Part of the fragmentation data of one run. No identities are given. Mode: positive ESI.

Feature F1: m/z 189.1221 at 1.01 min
# m/z  Abundance
143.1156  28
132.0988  50
87.0985  5
86.0913  100

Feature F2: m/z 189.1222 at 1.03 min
# m/z  Abundance
189.1244  5
143.1151  32
133.1005  7
132.0985  87
87.0933  6
86.0916  100

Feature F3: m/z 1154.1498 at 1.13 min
# m/z  Abundance
922.0071  6
234.1513  13
233.1492  100
231.1826  5
229.1562  35
215.1357  5

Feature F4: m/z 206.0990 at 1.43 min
# m/z  Abundance
189.0721  7
188.0698  58
171.0625  3
170.0580  17
159.0893  14
147.0606  9
146.0575  100
145.0815  3
144.0775  29
143.0711  8
142.0628  5
133.0790  3
132.0784  11
130.0632  7
118.0613  24
117.0638  4

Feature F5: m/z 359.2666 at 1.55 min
# m/z  Abundance
359.2693  4
357.2144  5
254.1580  7
246.1812  4
240.1365  10
225.1648  4
222.1266  4
215.1393  4
214.1900  4
211.1427  4
197.1641  4
197.1260  6
188.0725  6
183.1451  10
181.0700  5
157.1081  4
131.0777  4
130.1029  9
129.0994  100
119.0777  4
118.0818  4
112.0762  5
110.0688  6
86.0926  13
85.0794  5
84.0753  42
84.0396  4
74.0566  4

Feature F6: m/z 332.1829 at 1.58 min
# m/z  Abundance
217.0811  10
215.1396  10
201.1228  15
201.0874  18
187.1064  28
186.1221  36
185.1620  17
169.0958  19
159.0897  50
155.0795  17
152.0705  13
144.0785  15
142.0837  11
141.0989  25
132.0986  10
130.0623  12
129.0999  55
127.0835  32
120.0788  12
116.0680  25
110.0671  27
102.0524  13
90.0513  11
86.0925  100
84.0758  21
84.0395  24
72.0760  32
70.0597  14

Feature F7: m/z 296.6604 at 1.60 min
# m/z  Abundance
279.1541  4
278.1536  11
277.1143  4
253.1169  7
231.1094  14
217.1338  4
201.1167  4
173.1252  7
167.0881  9
166.0845  49
156.0758  6
149.0565  5
147.1106  13
140.0304  8
136.0715  7
130.0830  15
129.0988  21
121.0799  8
120.0773  100
110.0689  17
104.0499  11
103.0519  4
102.0510  15
86.0926  17
85.0795  4
84.0760  37
84.0400  31
70.0591  4

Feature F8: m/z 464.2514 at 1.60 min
# m/z  Abundance
464.2571  5
368.1576  9
350.1466  6
349.1843  10
311.1760  8
310.1771  33
255.1451  8
252.1337  29
231.1720  5
224.1368  6
214.1236  7
213.1221  45
195.1111  9
156.0851  8
155.0796  100
143.1185  5
136.0730  6
129.0988  9
128.0893  7
127.0835  82
126.0485  6
116.0652  9
113.0676  4
110.0675  26
102.0516  7
86.0913  15
72.0746  5
70.0595  14

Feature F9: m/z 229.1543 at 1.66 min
# m/z  Abundance
229.1517  3
155.1178  4
129.1038  4
117.0702  6
116.0670  100
113.0875  4
110.0680  13
87.0939  4
86.0924  48
84.0760  6
72.0748  6
70.0594  18

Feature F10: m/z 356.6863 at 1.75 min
# m/z  Abundance
350.1535  8
332.1434  5
330.1587  6
320.1743  7
302.1597  11
267.1106  32
266.1264  16
266.1026  5
249.0969  21
231.0885  6
221.1028  28
203.1000  14
183.1093  9
176.0809  9
156.0733  8
155.0903  29
140.0671  6
138.0626  8
129.1007  10
118.0819  10
110.0673  100
101.0675  11
84.0394  26
74.0553  12
72.0750  25

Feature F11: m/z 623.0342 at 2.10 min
# m/z  Abundance
623.0363  70
540.0071  100
477.9849  39
475.9987  24
393.9709  38
267.1132  27

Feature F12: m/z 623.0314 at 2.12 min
# m/z  Abundance
623.0328  72
558.0165  31
540.0051  100
477.9898  34
455.9958  23
415.9682  28
393.9713  27

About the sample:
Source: Homo sapiens
Mass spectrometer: maXis
Extract: ethyl acetate and methanol
Method: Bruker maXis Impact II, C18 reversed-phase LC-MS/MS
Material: sputum
Clinical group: cystic fibrosis
Data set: Longitudinal CF Sputum Samples
